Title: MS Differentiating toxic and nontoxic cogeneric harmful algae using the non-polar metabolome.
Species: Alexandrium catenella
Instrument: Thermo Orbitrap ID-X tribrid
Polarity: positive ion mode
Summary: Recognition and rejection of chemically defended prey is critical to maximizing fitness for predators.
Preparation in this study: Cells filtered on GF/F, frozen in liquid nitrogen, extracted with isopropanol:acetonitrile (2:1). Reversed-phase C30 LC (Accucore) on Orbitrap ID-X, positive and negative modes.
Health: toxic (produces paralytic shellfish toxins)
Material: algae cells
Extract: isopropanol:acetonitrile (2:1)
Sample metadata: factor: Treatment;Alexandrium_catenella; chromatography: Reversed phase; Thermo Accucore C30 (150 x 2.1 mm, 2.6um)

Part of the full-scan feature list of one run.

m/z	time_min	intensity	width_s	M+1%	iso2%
838.750	7.19	1.3e6	4	-	-
961.738	7.19	8.1e5	7	-	-
1024.854	7.20	1.4e6	5	101	-
1038.869	7.20	1.4e6	4	37	-
933.716	7.20	8.4e5	6	74	-
985.747	7.20	8.1e5	4	59	-
1808.384	7.20	7.2e5	4	53	-
1547.112	7.20	7.1e5	2	-	-
959.635	7.20	6.8e5	6	-	-
1068.349	7.20	6.7e5	3	-	-
1833.395	7.20	5.9e5	5	-	-
1884.416	7.21	2.6e6	2	-	-
864.765	7.21	2.1e6	4	78	-
1035.820	7.21	2.0e6	2	21	-
1883.413	7.21	1.3e6	3	-	-
1048.833	7.21	1.3e6	3	94	-
983.811	7.21	9.8e5	3	-	-
840.729	7.21	8.4e5	3	-	-
869.722	7.21	5.5e5	5	-	-
372.319	7.21	5.0e5	3	-	-
1509.141	7.21	3.8e5	2	-	-
1230.346	7.22	3.6e6	2	69	68
1229.346	7.22	2.9e6	2	-	-
959.731	7.22	2.9e6	4	68	-
912.765	7.22	2.0e6	9	-	-
1034.817	7.22	1.7e6	3	-	-
1008.802	7.22	1.7e6	4	-	-
992.849	7.22	1.4e6	5	65	-
1022.817	7.22	1.2e6	3	74	-
824.677	7.22	1.2e6	6	56	-
906.776	7.22	1.2e6	6	60	-
1006.865	7.22	1.0e6	3	-	-
856.703	7.22	8.5e5	3	-	-
969.694	7.22	7.6e5	3	-	-
1244.362	7.22	6.6e5	2	-	-
1006.807	7.22	6.6e5	9	-	-
1132.854	7.22	4.1e5	4	-	-
1042.786	7.23	2.9e6	3	74	-
922.771	7.23	2.4e6	4	60	-
930.768	7.23	6.9e5	4	-	-
1407.137	7.24	1.1e6	5	119	56
843.648	7.24	1.1e6	6	-	-
1501.967	7.24	5.2e5	6	-	-
914.772	7.24	4.4e5	6	-	-
1891.387	7.24	3.8e5	3	-	-
984.765	7.24	3.5e5	5	-	-
908.770	7.25	3.0e6	4	56	-
800.716	7.25	2.4e6	4	52	14
922.786	7.25	1.8e6	3	78	23
1885.424	7.25	1.4e6	4	125	84
1008.860	7.25	6.6e5	4	79	-
744.654	7.25	4.2e5	5	-	-
919.753	7.25	3.9e5	4	-	-
1759.381	7.26	3.5e6	3	146	100
1733.365	7.26	3.4e6	3	128	83
1707.350	7.26	1.5e6	3	98	48
1365.090	7.26	1.1e6	4	102	47
1860.415	7.26	7.8e5	5	-	-
1738.321	7.26	7.5e5	3	-	-
1587.297	7.26	5.8e5	2	87	-
760.622	7.26	5.2e5	3	-	-
1684.354	7.26	4.8e5	5	-	-
957.787	7.26	4.1e5	4	-	-
1479.138	7.26	3.7e5	3	116	-
721.578	7.26	3.7e5	4	-	-
941.798	7.26	3.5e5	6	-	-
883.622	7.26	3.5e5	4	-	-
908.734	7.26	1.6e6	3	76	-
1739.325	7.26	1.6e6	3	46	-
850.692	7.26	1.5e6	5	68	42
964.797	7.26	1.4e6	9	-	-
913.769	7.26	1.2e6	7	-	-
1764.336	7.26	1.0e6	3	128	85
982.808	7.26	6.2e5	6	-	-
961.651	7.26	5.1e5	6	-	-
966.813	7.26	5.1e5	5	78	-
978.812	7.26	4.9e5	4	-	-
917.723	7.26	4.7e5	4	72	-
841.690	7.26	4.7e5	8	-	-
464.373	7.26	4.7e5	12	-	-
882.719	7.26	4.4e5	3	-	-
930.739	7.26	4.3e5	3	-	-
788.634	7.26	3.5e5	4	-	-
932.828	7.27	2.5e6	4	71	17
900.707	7.27	2.4e6	4	71	-
876.708	7.27	1.6e6	4	63	21
946.843	7.27	1.3e6	4	88	-
944.739	7.27	1.1e6	6	-	-
886.750	7.27	9.2e5	4	64	-
1657.335	7.27	8.6e5	3	135	78
920.828	7.27	6.4e5	5	91	-
1633.327	7.27	5.2e5	3	-	-
1007.811	7.27	4.7e5	8	-	-
1516.061	7.27	4.6e5	4	87	-
860.734	7.27	4.5e5	5	-	-
904.738	7.27	3.7e5	4	-	-
1376.952	7.28	2.4e6	3	93	40
762.661	7.28	2.4e6	4	66	18
906.812	7.28	1.9e6	4	57	-
890.780	7.28	1.1e6	5	60	-
